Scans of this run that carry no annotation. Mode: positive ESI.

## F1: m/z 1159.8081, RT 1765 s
98.9845	13
110.9253	3
113.0003	26
131.9460	4
155.0102	39
169.0261	96
173.0199	4
187.0365	40
211.0365	11
229.0470	13
234.9762	5
248.9923	61
277.1218	3
291.0016	9
305.0179	37
309.0124	17
323.0288	55
341.0399	100
377.1898	3
638.6588	5
997.2844	4
1053.6727	4

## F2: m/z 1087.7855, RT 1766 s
76.9250	4
94.8646	4
109.1015	7
155.0104	6
169.0258	15
234.9759	10
248.9926	100
267.0027	13
268.8071	6
268.9183	6
443.0008	6
463.5011	5
637.8421	6
712.8368	7
769.7363	6
777.1713	5
798.2228	6
939.3530	6

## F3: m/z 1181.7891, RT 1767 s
124.9925	3
131.9011	4
131.9342	3
131.9769	3
140.0040	3
149.1321	4
209.0188	10
270.9741	7
288.9843	6
325.9182	4
345.0128	5
363.0212	100
363.0674	5
442.9913	5
637.2902	22
639.0728	4
712.8176	4
996.5412	4
1181.7794	14

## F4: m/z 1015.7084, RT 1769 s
110.9328	7
131.9304	8
250.2940	7
271.1503	6
292.9561	30
303.3545	7
326.1578	7
559.1625	6
712.8885	11
831.3146	7
1015.7054	100

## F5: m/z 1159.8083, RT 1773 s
98.9846	9
113.0001	33
155.0104	40
169.0260	100
173.0206	7
187.0364	31
197.0904	4
211.0368	16
229.0467	11
234.9763	7
248.9919	56
291.0017	12
305.0185	26
309.0138	16
323.0287	52
341.0399	93
351.1039	4
443.7574	6
712.3568	5
998.2671	6
1005.0393	5
1078.4747	5

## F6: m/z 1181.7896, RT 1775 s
176.9926	6
179.8796	5
196.9863	5
197.1867	7
207.9564	5
209.0187	15
270.9744	5
288.9840	6
336.2853	5
362.9780	7
363.0215	100
375.9776	5
400.1663	5
442.9930	6
513.9273	5
593.2159	5
637.2873	24
637.8582	6
638.6675	6
639.0275	6
828.5410	5
1181.7740	21

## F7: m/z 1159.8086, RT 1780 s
98.9848	12
113.0000	35
155.0105	39
169.0260	97
187.0365	50
211.0363	13
229.0461	11
248.9921	50
291.0020	9
305.0170	27
309.0142	16
323.0288	56
325.7055	7
326.1417	6
341.0398	100
579.2243	6
604.8184	7
637.9939	7
639.2036	6
712.2672	9
770.6939	6
999.1159	7

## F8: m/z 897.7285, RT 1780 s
100.0320	5
110.8650	6
176.9928	10
195.0022	13
197.1288	7
306.2470	7
325.7931	6
325.9325	8
459.0848	6
619.4310	62
624.5858	6
743.7260	10
897.7281	100

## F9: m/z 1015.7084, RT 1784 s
70.9668	6
110.8516	8
110.9096	7
131.9663	7
292.9558	46
331.6824	7
393.3833	5
442.9370	8
443.4013	6
622.0336	6
676.4655	7
712.8779	12
1015.7057	100

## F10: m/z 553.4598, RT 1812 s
197.1481	8
280.8020	8
426.4615	9
553.4567	100

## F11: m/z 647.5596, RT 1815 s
325.9644	9
326.1208	8
338.3412	12
441.2931	10
457.2525	9
647.5590	100

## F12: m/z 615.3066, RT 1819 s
51.0664	4
62.0208	4
87.0685	5
98.9846	6
109.1017	5
112.9998	23
131.9667	5
155.0104	32
169.0261	100
187.0370	33
211.0358	8
229.0467	13
234.9758	8
248.9921	47
291.0008	8
305.0182	27
309.0143	6
323.0296	35
325.7626	6
341.0399	42
410.0503	6
433.6633	5

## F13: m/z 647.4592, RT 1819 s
58.9176	5
70.9010	4
70.9736	5
71.0146	4
110.8563	6
110.8640	8
197.0019	5
202.7812	5
310.3096	8
338.3391	7
384.2923	5
441.2918	10
443.8064	6
638.8666	7
647.4567	100

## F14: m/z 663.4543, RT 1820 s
57.0708	4
67.0066	3
99.1262	3
110.8546	3
159.7984	3
184.0420	3
197.0448	4
197.1757	3
439.2031	23
443.3783	4
443.4371	3
495.2654	100
548.7963	3
551.3278	72
607.3903	67
638.1755	5
663.4535	65

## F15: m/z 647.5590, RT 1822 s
51.9110	6
70.9444	8
92.9324	7
128.1236	7
131.9743	8
261.9181	6
270.7107	7
310.3091	10
338.3393	8
443.4465	9
647.5576	100

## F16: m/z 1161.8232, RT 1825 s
98.9844	11
113.0000	33
151.0154	2
155.0103	37
169.0260	100
173.0215	4
187.0366	39
211.0365	9
229.0467	11
230.9813	3
234.9768	7
248.9922	61
291.0027	10
305.0184	35
309.0133	14
323.0290	54
341.0397	98

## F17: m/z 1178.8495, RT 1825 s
98.9843	6
113.0000	20
155.0103	26
169.0260	72
173.0209	3
187.0365	32
211.0366	8
229.0464	10
234.9762	4
248.9922	40
291.0028	7
305.0184	30
309.0128	12
323.0290	43
341.0396	100

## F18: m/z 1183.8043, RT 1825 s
176.9925	4
209.0182	10
270.9748	6
288.9840	3
363.0214	100
637.2875	26
909.5386	5
1183.8049	27

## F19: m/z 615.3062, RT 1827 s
69.0711	2
98.9845	8
113.0000	22
155.0103	42
169.0260	100
173.0210	5
187.0366	37
211.0367	11
229.0466	13
234.9764	6
248.9662	3
248.9924	51
291.0034	9
305.0184	30
309.0137	9
323.0290	40
341.0394	50

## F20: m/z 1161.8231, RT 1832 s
98.9843	10
113.0000	30
151.0152	3
155.0103	39
169.0260	100
173.0208	6
187.0366	39
211.0365	10
229.0471	11
230.9811	2
234.9762	8
248.9921	59
291.0027	10
305.0182	33
309.0135	13
323.0288	52
341.0395	94

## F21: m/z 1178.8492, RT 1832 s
98.9845	7
113.0000	21
155.0103	28
169.0259	72
173.0207	3
187.0365	31
211.0364	7
229.0469	8
234.9762	3
248.9921	42
291.0024	9
304.9852	2
305.0183	28
309.0134	10
323.0287	46
341.0395	100

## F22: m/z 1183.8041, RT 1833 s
176.9917	3
209.0189	11
270.9744	8
288.9838	3
363.0214	100
637.2875	28
909.5391	4
1183.8053	28

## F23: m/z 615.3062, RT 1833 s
98.9845	7
109.1018	2
113.0000	27
151.0153	2
155.0103	37
169.0260	100
173.0206	5
187.0365	37
211.0361	9
229.0469	13
230.9813	4
234.9770	4
248.9923	54
267.0034	2
291.0032	9
305.0180	29
309.0129	9
323.0289	41
341.0396	50

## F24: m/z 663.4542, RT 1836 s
57.0709	2
91.8599	3
131.1084	3
133.9605	3
197.0860	3
309.6861	3
325.9669	4
373.2606	4
439.2028	22
443.5241	3
495.2659	100
539.7526	3
546.5749	4
551.3296	73
607.3900	73
663.4531	68

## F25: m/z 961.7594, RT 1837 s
70.9878	4
125.8946	5
131.8510	5
176.9921	11
195.0028	11
196.9532	6
325.8352	5
443.5076	5
454.3892	6
457.9549	6
465.4269	9
499.8570	5
527.3849	9
541.0598	6
566.1394	6
570.5934	6
619.3347	8
619.4297	83
808.0129	6
859.6744	11
915.7064	42
961.7614	100

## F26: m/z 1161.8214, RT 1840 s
98.9843	10
113.0000	35
155.0103	39
169.0260	100
173.0207	6
187.0366	42
211.0364	11
229.0469	11
230.9825	2
234.9764	8
248.9923	62
291.0022	12
305.0182	38
309.0138	14
323.0290	49
341.0396	94

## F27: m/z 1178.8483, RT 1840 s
98.9845	7
112.9999	20
155.0105	28
169.0261	63
173.0211	4
187.0367	29
211.0365	8
229.0470	9
234.9764	4
248.9924	41
291.0032	7
305.0186	24
309.0136	12
323.0291	40
325.7950	2
341.0396	100

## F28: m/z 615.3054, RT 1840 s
98.9845	6
109.1014	2
112.8785	2
112.9999	21
149.1322	2
155.0103	36
169.0260	100
173.0205	3
187.0366	38
211.0363	7
229.0465	11
230.9833	2
234.9773	5
248.9923	47
291.0026	5
305.0188	26
309.0133	12
323.0290	35
341.0391	49
443.4937	3

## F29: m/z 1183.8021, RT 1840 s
100.9248	3
107.0916	3
110.9545	3
197.1530	3
209.0186	11
270.9744	5
282.1215	3
329.1018	3
347.1813	3
363.0212	100
443.3741	3
443.7226	4
451.3786	4
637.2874	29
860.7026	4
909.5258	6
1183.8051	25

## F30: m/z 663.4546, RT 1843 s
53.9837	4
101.0790	5
102.8516	4
189.8219	5
249.3048	6
439.2041	22
443.4498	7
495.2656	100
495.3378	7
551.3281	77
584.3657	5
607.3905	77
638.6042	6
663.4534	76

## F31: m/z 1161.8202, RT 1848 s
98.9845	8
113.0001	27
131.9736	3
155.0104	29
169.0260	94
173.0203	4
187.0367	38
197.0382	3
204.1993	2
211.0360	8
229.0466	13
234.9768	8
248.9923	51
291.0031	12
305.0189	30
309.0144	12
323.0289	49
325.9160	2
341.0397	100
452.7142	3
555.6911	2
997.5660	2

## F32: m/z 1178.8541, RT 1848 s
98.9846	8
110.8577	5
113.0000	16
155.0105	23
155.0215	5
169.0261	67
173.0209	6
187.0361	28
197.0480	5
211.0363	9
229.0459	7
248.9922	54
249.2231	4
305.0187	25
309.0135	12
323.0285	40
341.0391	100
371.1475	4
712.8729	5
946.3605	5

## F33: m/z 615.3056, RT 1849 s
57.0584	4
70.9897	5
81.0707	5
113.0002	23
155.0104	38
169.0260	100
173.0215	5
187.0364	31
197.1408	6
229.0465	12
248.9924	55
291.0032	9
305.0182	28
309.0127	9
323.0290	41
334.0904	6
341.0395	53
380.2599	5

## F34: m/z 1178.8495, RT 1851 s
98.9843	7
113.0003	25
126.8719	5
146.9596	4
155.0104	28
169.0263	75
187.0365	38
211.0354	7
229.0467	15
248.9925	46
249.2760	5
249.7496	5
291.0017	7
305.0183	37
309.0130	15
323.0289	45
341.0396	100
637.7631	5
638.4813	4
712.2773	6
997.0771	5

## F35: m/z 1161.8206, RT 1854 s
98.9843	13
110.8640	3
112.9998	24
155.0104	42
169.0260	97
173.0201	6
187.0365	37
211.0358	10
229.0475	13
234.9762	8
248.9923	57
249.2037	3
291.0028	11
305.0184	30
309.0134	13
323.0288	48
326.1469	3
341.0396	100
996.7170	3
997.5780	3
998.1849	3
1137.7936	3

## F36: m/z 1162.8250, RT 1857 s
89.0699	3
98.9847	9
113.0000	31
155.0103	43
169.0260	100
170.0286	5
187.0366	43
211.0363	11
229.0473	11
234.9759	6
248.9923	60
291.0034	8
305.0173	33
306.0208	5
309.0126	16
323.0294	48
324.0341	6
341.0395	82
342.0435	15
553.8361	4
712.8171	6
997.4409	4

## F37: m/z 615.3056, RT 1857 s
61.0862	5
73.0655	10
98.9850	7
112.9999	22
155.0104	35
169.0261	100
187.0366	37
197.0246	5
211.0363	10
229.0478	12
234.9749	8
248.9926	45
305.0185	33
309.0155	10
323.0286	41
341.0401	46
435.3136	5

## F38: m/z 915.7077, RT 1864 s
70.9665	4
76.0489	4
126.8354	5
249.2866	4
325.7892	5
325.9407	4
347.4106	5
443.2690	4
443.6889	6
443.9329	5
859.6829	20
915.7130	100

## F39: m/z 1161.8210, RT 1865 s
98.9846	9
113.0001	30
155.0102	34
169.0260	100
173.0208	4
187.0366	43
197.0999	3
200.0015	3
211.0361	10
229.0472	14
230.9820	4
234.9767	5
248.9922	62
291.0033	11
305.0186	34
309.0135	14
323.0287	46
325.8707	3
341.0397	99
534.0128	3
634.6674	3
926.6675	3

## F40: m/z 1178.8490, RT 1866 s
98.9847	7
113.0000	22
131.9382	6
131.9722	5
137.9158	4
143.8831	5
155.0105	22
169.0261	75
187.0360	31
196.2376	4
197.1173	5
211.0363	6
229.0479	8
248.9917	47
291.0024	9
305.0193	23
309.0142	8
323.0286	44
341.0396	100
442.7747	5
504.8359	4
998.7787	5

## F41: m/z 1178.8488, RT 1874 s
98.9846	5
98.9995	5
110.8676	5
113.0002	24
155.0104	24
169.0261	52
187.0364	36
211.0361	17
229.0462	10
248.9922	38
291.0033	9
305.0179	22
309.0130	12
321.2580	6
323.0286	40
326.0775	6
337.4074	6
341.0396	100
354.7040	6
639.0649	8
712.8090	10
940.9984	6

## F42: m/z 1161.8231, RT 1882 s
98.9847	14
110.8679	6
112.9998	27
155.0103	43
169.0258	100
187.0367	37
211.0368	6
229.0467	9
234.9769	6
248.9922	55
265.9167	6
291.0034	10
305.0191	28
309.0125	11
323.0287	42
325.7169	5
341.0399	86
520.8049	5
638.2186	5
712.8380	7
786.0269	5
997.2018	6

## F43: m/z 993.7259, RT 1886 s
70.9913	3
98.9844	5
105.9573	3
110.9245	3
110.9653	3
131.9133	3
171.0720	3
173.0206	15
196.9373	3
270.9737	8
288.9848	18
514.3493	3
527.3841	3
638.6985	3
712.8528	6
745.7351	4
993.7228	100

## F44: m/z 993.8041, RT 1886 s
70.9868	14
71.0009	15
74.9817	18
98.9845	56
116.9739	20
132.0027	17
161.1323	17
173.0211	95
197.0273	21
197.1597	22
197.2271	18
270.9742	44
288.9844	100
325.9809	20
443.2883	20
588.8398	19
638.3798	29
701.9730	23
711.4851	25
745.7327	23

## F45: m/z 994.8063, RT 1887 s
70.9889	23
81.0708	22
98.9846	52
121.1646	17
131.9363	19
131.9734	28
173.0207	100
175.0289	19
197.0338	23
249.7529	20
283.9330	22
288.9844	56
325.8398	30
523.7331	20
638.7121	21
712.8085	22

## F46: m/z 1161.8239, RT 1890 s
98.9847	9
110.9059	6
113.0001	29
155.0103	35
169.0259	100
173.0218	8
187.0365	34
211.0368	12
229.0469	11
248.9924	68
291.0047	12
305.0186	33
309.0146	15
323.0292	48
326.0041	7
341.0396	89
638.0792	6
639.2115	6
712.7967	8
788.7672	6
887.8630	6
999.1011	6

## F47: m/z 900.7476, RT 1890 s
70.9597	4
70.9936	4
71.0863	9
85.1018	6
110.8683	5
131.9806	5
195.0024	5
248.9936	7
702.8528	4
712.6327	7
746.7436	12
900.7444	100

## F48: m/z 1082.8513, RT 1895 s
98.9846	32
110.9006	5
131.8830	5
172.9986	4
173.0209	54
247.0576	100
249.7266	4
333.8145	5
638.7083	5
712.4832	4

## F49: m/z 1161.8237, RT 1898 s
98.9849	9
110.8781	6
113.0000	32
155.0103	32
169.0261	100
187.0363	38
197.1538	7
211.0359	13
217.0973	6
229.0458	12
230.2763	6
234.9748	10
248.9924	51
291.0031	16
305.0188	23
309.0137	10
323.0290	48
341.0398	91
639.0756	7
712.7525	10
998.1683	9
1007.2972	9

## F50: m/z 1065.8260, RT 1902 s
98.9846	31
110.9035	5
173.0210	70
247.0575	100
326.0883	5
326.2379	5
422.2229	5
443.7216	7
972.6909	6
998.1257	7
998.9177	8

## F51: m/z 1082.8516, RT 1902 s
98.9846	27
173.0210	48
247.0577	100
699.5945	2

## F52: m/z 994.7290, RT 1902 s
98.9845	32
110.8829	6
131.9350	5
159.9464	5
173.0214	49
288.9843	17
325.7725	7
443.6706	7
638.2593	8
679.5167	6
994.7254	100

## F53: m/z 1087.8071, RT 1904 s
110.8501	4
110.8829	6
131.8264	5
176.9924	13
196.9805	4
197.0400	5
197.1792	7
248.9927	7
249.2972	5
269.0394	100
316.7262	4
543.3040	25
554.7245	5
712.8682	8
813.5428	5
998.7351	6
999.3699	5
1087.8043	64

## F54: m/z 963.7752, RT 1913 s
70.9097	6
70.9691	5
70.9726	5
70.9852	6
79.0495	6
82.0242	5
100.9646	5
162.8063	5
176.9923	7
210.8116	6
291.7102	6
325.9532	5
521.3365	8
570.5356	6
638.7274	7
711.4821	8
733.3538	6
761.9934	7
809.7689	21
963.7740	100

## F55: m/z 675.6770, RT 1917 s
83.0860	6
88.8753	5
180.0636	6
203.1402	5
213.0406	6
278.7660	6
303.3060	12
321.3161	16
338.3414	100
668.2060	6

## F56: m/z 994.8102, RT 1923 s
105.1310	49
244.7885	46
249.2766	59
270.9729	64
288.9837	100
304.9590	45
352.3161	49
443.3899	72
637.7676	77
638.5344	62
730.6174	60

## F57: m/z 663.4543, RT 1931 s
57.0708	5
71.0088	3
86.0930	3
90.9817	3
110.8530	4
115.0386	3
131.9377	3
197.1825	3
299.1039	3
317.8401	3
334.9960	3
439.2006	25
448.8274	3
495.2658	100
551.3284	84
607.3916	66
663.4523	61

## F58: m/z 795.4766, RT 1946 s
62.0609	100
131.8888	5
131.9272	6
180.0985	5
197.0342	5
301.0364	5
607.4322	14
626.3689	6
638.1807	7
638.9696	9
750.2714	5
795.4779	42

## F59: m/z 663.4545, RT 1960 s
57.9899	3
81.1004	3
131.8975	4
196.9930	4
202.8575	3
223.1152	3
335.7943	3
369.1563	3
439.2031	24
443.1014	4
495.2653	100
551.3295	79
605.0129	3
605.2916	3
607.3921	77
607.6586	3
638.0850	4
638.4243	4
663.4541	66

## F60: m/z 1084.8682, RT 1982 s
88.8980	4
98.9847	27
103.8915	4
166.0018	4
173.0210	50
247.0576	100
292.9171	5
325.9921	4
583.2675	4
638.5677	5
639.7030	5
711.4520	5
740.2206	5
838.1212	5
993.3244	5
996.2658	5

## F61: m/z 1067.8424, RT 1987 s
98.9846	39
132.1392	3
132.1504	4
173.0209	56
247.0578	100
443.9350	4
490.9971	3
519.1531	3
996.5134	4

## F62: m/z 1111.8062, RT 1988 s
79.0322	6
94.9686	7
110.8559	7
131.8924	7
131.9680	8
197.0233	7
197.1007	6
197.1624	11
198.9746	31
325.8500	9
325.9818	6
486.3992	6
573.5826	7
639.2349	8
712.7311	9
935.8135	8
1111.8024	100

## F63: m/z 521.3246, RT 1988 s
75.0449	3
98.9845	55
99.9320	3
100.1038	3
128.9134	2
131.9550	3
155.0115	5
171.1475	3
173.0210	79
181.1169	3
197.0790	3
247.0577	100
326.0814	3
326.1158	3
330.8442	5
417.8335	2
443.7305	3

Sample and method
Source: Natronolimnobius baerhuensis
Instrument: Q Exactive
This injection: strain: JCM 12253; material: archaeal cells, intact polar lipids
Data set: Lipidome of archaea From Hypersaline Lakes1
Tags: hypersaline lakes, lipids, archaea, sulfur-respiring haloarchaea
